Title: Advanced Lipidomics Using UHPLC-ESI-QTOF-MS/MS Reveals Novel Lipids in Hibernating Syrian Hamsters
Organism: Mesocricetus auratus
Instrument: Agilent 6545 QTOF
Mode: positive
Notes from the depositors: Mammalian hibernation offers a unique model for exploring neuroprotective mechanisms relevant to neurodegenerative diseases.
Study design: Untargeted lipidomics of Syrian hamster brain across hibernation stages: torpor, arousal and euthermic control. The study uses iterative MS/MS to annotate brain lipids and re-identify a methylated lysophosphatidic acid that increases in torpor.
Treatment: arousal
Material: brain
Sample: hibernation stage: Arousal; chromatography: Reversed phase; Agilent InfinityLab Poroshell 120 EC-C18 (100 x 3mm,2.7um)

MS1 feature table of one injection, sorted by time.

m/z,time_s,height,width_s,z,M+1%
931.756,833,7.9e2,11,-,-
477.031,833,7.6e2,17,-,-
901.798,834,2.6e3,19,1,70
401.348,834,1.3e3,282,-,-
735.733,834,1.1e3,17,1,67
927.808,834,1.1e3,16,-,-
860.769,834,1.1e3,11,-,-
948.778,834,9.3e2,5,1,84
519.002,834,9.1e2,324,-,-
372.321,835,9.3e2,90,-,-
892.877,835,8.4e2,11,1,67
350.326,836,1.3e3,350,-,-
737.714,836,9.0e2,28,1,73
270.000,836,7.6e2,77,-,-
312.362,838,1.1e3,353,-,-
808.822,841,8.6e2,9,-,-
801.694,842,4.5e3,10,1,56
817.668,842,4.0e3,9,1,55
443.345,842,9.8e2,190,-,-
240.153,842,7.5e2,9,-,-
521.336,842,7.1e2,93,-,-
874.785,844,2.8e3,9,-,-
900.801,844,2.0e3,9,-,-
781.738,844,1.5e3,6,1,59
905.755,844,1.1e3,9,1,63
921.730,844,1.1e3,8,1,71
822.754,845,5.2e3,11,-,-
827.709,845,2.1e3,11,1,54
843.683,845,1.8e3,13,1,55
869.700,845,1.6e3,12,1,73
879.741,845,1.5e3,12,1,70
895.714,845,1.2e3,9,1,56
848.770,846,3.7e3,12,-,-
853.725,846,1.7e3,13,1,75
327.002,846,1.1e3,318,-,-
110.084,846,8.2e2,8,-,-
965.835,847,8.9e2,4,1,60
933.907,848,2.0e3,9,1,66
345.232,849,7.9e2,320,-,-
162.113,850,8.0e2,59,-,-
522.953,850,7.5e2,44,-,-
131.006,851,2.4e3,328,-,-
465.388,851,1.1e3,82,-,-
399.023,851,1.0e3,229,-,-
906.859,852,1.3e3,13,1,77
225.134,852,7.9e2,9,-,-
906.894,852,7.7e2,7,-,-
749.749,853,1.3e3,27,-,-
270.968,853,7.5e2,23,-,-
981.845,853,7.4e2,20,1,84
116.107,854,7.2e2,15,-,-
256.977,855,9.5e2,264,-,-
242.974,856,8.0e2,208,-,-
815.709,857,3.7e3,13,1,50
831.683,857,3.3e3,15,1,59
822.838,857,1.3e3,11,-,-
751.729,857,1.2e3,22,1,63
267.017,857,1.0e3,333,-,-
877.796,858,6.5e3,15,1,64
377.330,858,1.5e3,426,-,-
862.784,858,1.4e3,14,-,-
841.725,858,1.2e3,12,1,56
857.699,858,9.6e2,15,-,-
903.812,859,4.0e3,14,1,64
836.769,859,2.6e3,15,-,-
172.115,859,1.3e3,348,-,-
754.727,860,8.7e2,6,-,-
759.677,860,8.1e2,6,-,-
795.754,861,3.2e3,7,1,60
929.828,861,1.2e3,18,1,72
995.859,862,2.9e3,9,1,66
724.516,862,7.7e2,318,-,-
711.546,863,7.2e2,4,-,-
138.092,864,8.1e2,34,-,-
457.411,864,7.7e2,203,-,-
920.910,865,1.2e3,11,-,-
964.935,865,8.9e2,16,1,87
882.568,865,8.3e2,316,-,-
765.745,865,7.4e2,23,-,-
221.117,866,7.5e2,37,-,-
214.253,867,1.9e3,387,-,-
364.342,867,9.0e2,313,-,-
477.311,867,8.0e2,335,-,-
578.987,870,1.4e3,328,-,-
876.801,872,5.4e3,9,-,-
902.816,873,4.2e3,9,-,-
881.756,873,2.7e3,10,1,58
897.732,873,2.4e3,10,1,62
907.772,873,2.4e3,9,1,66
534.996,873,8.1e2,294,-,-
850.785,874,3.9e3,10,-,-
923.745,874,2.0e3,9,1,79
871.715,874,1.7e3,11,1,60
239.022,874,9.3e2,323,-,-
829.725,875,6.1e3,9,1,49
855.741,875,2.2e3,10,1,53
845.699,876,4.9e3,10,1,63
421.362,876,1.1e3,341,-,-
433.284,877,8.7e2,323,-,-
809.768,877,7.7e2,10,-,-
